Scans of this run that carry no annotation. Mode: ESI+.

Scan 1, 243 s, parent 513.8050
- 60-100%: 133.085; 177.111; 232.129; 254.142; 502.816; 505.293; 513.805
- 25-60%: 210.118; 221.138; 503.316

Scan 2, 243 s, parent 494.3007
- 60-100%: 133.086; 177.112
- 25-60%: 155.098; 199.125; 221.137
- 5-25%: 102.066; 146.092; 243.151; 265.164; 494.307

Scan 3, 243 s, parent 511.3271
- 60-100%: 133.086; 177.112; 505.291
- 25-60%: 188.102; 210.118; 254.141; 502.814; 503.315
- 5-25%: 265.163; 276.154

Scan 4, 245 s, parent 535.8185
- 60-100%: 133.085; 177.112; 524.828; 527.306; 535.819
- 25-60%: 221.138; 232.127; 276.157; 525.333; 533.341

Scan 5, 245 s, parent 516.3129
- 60-100%: 133.085; 177.111; 199.126; 221.137
- 25-60%: 155.098; 265.162
- 5-25%: 178.117; 243.150; 353.215; 505.294

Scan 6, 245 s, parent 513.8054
- 60-100%: 133.086; 177.112
- 25-60%: 155.099; 199.125; 221.137; 243.152
- 5-25%: 124.081; 131.071; 210.117; 502.814

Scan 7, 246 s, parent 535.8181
- 60-100%: 133.086; 177.111
- 25-60%: 199.124; 221.137; 535.823
- 5-25%: 102.067; 243.150; 254.142; 265.165; 524.828

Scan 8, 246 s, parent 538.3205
- 60-100%: 133.086; 177.111; 221.137
- 25-60%: 155.097; 199.123; 243.151; 265.164; 309.192
- 5-25%: 164.102; 175.094

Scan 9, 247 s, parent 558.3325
- 60-100%: 133.085; 549.314
- 25-60%: 177.111; 221.138; 549.822; 555.354; 558.334
- 5-25%: 144.076; 188.102; 547.347

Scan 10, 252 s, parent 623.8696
- 60-100%: 622.029
- 25-60%: 133.086
- 5-25%: 169.133; 177.112; 243.150; 393.973; 540.005; 621.893; 622.167; 623.868

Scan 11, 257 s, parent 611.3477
- 60-100%: 245.114
- 5-25%: 197.128; 217.131; 246.117; 296.197; 342.183; 395.268; 455.265; 583.329; 611.343

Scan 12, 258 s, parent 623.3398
- 60-100%: 169.131; 197.129; 245.111; 477.986; 540.008
- 25-60%: 221.139; 291.939; 373.171; 413.975; 621.297

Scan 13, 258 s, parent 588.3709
- 60-100%: 343.165
- 5-25%: 136.077; 159.095; 344.170; 348.191; 427.248; 466.236
- 0-5%: 211.142; 269.131; 588.379

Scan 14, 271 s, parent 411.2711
- 60-100%: 411.271
- 5-25%: 181.117; 409.258

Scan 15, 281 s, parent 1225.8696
- 60-100%: 355.263; 373.273
- 25-60%: 374.276; 817.585
- 5-25%: 356.266; 391.285; 799.574; 818.589; 819.581
- 0-5%: 392.286

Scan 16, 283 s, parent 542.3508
- 60-100%: 542.351
- 5-25%: 185.135; 225.160; 253.192; 254.199; 255.208; 349.288; 504.322; 506.326; 524.340

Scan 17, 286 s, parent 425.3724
- 60-100%: 373.273
- 25-60%: 425.371
- 5-25%: 161.131; 229.160; 247.167; 261.187; 336.286; 355.263; 371.263; 374.275

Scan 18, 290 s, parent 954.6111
- 60-100%: 488.299
- 5-25%: 412.285; 413.287; 489.302; 490.304; 954.613
- 0-5%: 466.316

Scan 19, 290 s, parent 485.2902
- 60-100%: 412.285; 430.297; 466.316
- 25-60%: 337.252; 448.306
- 5-25%: 227.142; 319.243; 413.286; 431.297; 467.321

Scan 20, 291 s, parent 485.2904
- 60-100%: 412.286; 430.296; 466.316
- 25-60%: 213.163; 319.239; 337.254; 448.304; 464.282; 465.287; 467.323

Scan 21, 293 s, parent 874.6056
- 60-100%: 379.294; 412.285; 466.316
- 25-60%: 337.252; 361.282; 430.294; 467.322
- 5-25%: 355.258; 380.297; 413.292

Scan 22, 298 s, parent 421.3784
- 60-100%: 421.378
- 5-25%: 353.247; 389.268; 407.277
- 0-5%: 128.106; 197.133; 281.226; 307.241; 328.305; 335.233

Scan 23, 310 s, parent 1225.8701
- 60-100%: 355.266; 356.268; 373.277; 374.279; 817.585; 818.589
- 25-60%: 819.590
- 5-25%: 337.252; 375.280; 391.284

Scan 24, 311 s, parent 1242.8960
- 60-100%: 373.275; 426.322; 834.610
- 25-60%: 355.263; 835.613
- 5-25%: 374.277; 427.325; 431.277; 817.582; 818.587

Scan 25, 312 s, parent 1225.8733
- 60-100%: 355.267; 356.268; 373.277; 374.279; 817.585; 818.588
- 25-60%: 819.591
- 5-25%: 357.270; 375.280; 391.285

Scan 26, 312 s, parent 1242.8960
- 60-100%: 373.274; 426.322; 834.611
- 25-60%: 355.263; 835.613
- 5-25%: 374.277; 391.284; 427.324; 817.582; 818.585

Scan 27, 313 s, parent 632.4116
- 60-100%: 355.261
- 25-60%: 356.265; 373.271; 447.239; 465.253
- 5-25%: 374.277; 466.253; 483.256; 623.916; 632.412

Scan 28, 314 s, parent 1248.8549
- 60-100%: 431.276; 432.278
- 25-60%: 373.273; 839.562; 840.565
- 5-25%: 355.264; 374.277; 426.321; 427.325; 835.610

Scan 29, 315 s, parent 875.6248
- 60-100%: 414.302; 450.322; 470.383
- 25-60%: 381.315; 399.324; 413.305; 415.304; 417.335; 467.348; 472.303

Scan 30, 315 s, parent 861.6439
- 60-100%: 414.301; 450.322
- 25-60%: 415.303; 432.310; 451.325
- 5-25%: 321.260; 339.268; 381.315; 399.325; 433.313

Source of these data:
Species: Homo sapiens
Instrument: maXis
Study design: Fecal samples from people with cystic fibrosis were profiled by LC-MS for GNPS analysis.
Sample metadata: clinical group: cystic fibrosis; material: feces
Project: CF Fecal study
Keywords: cystic fibrosis, fecal
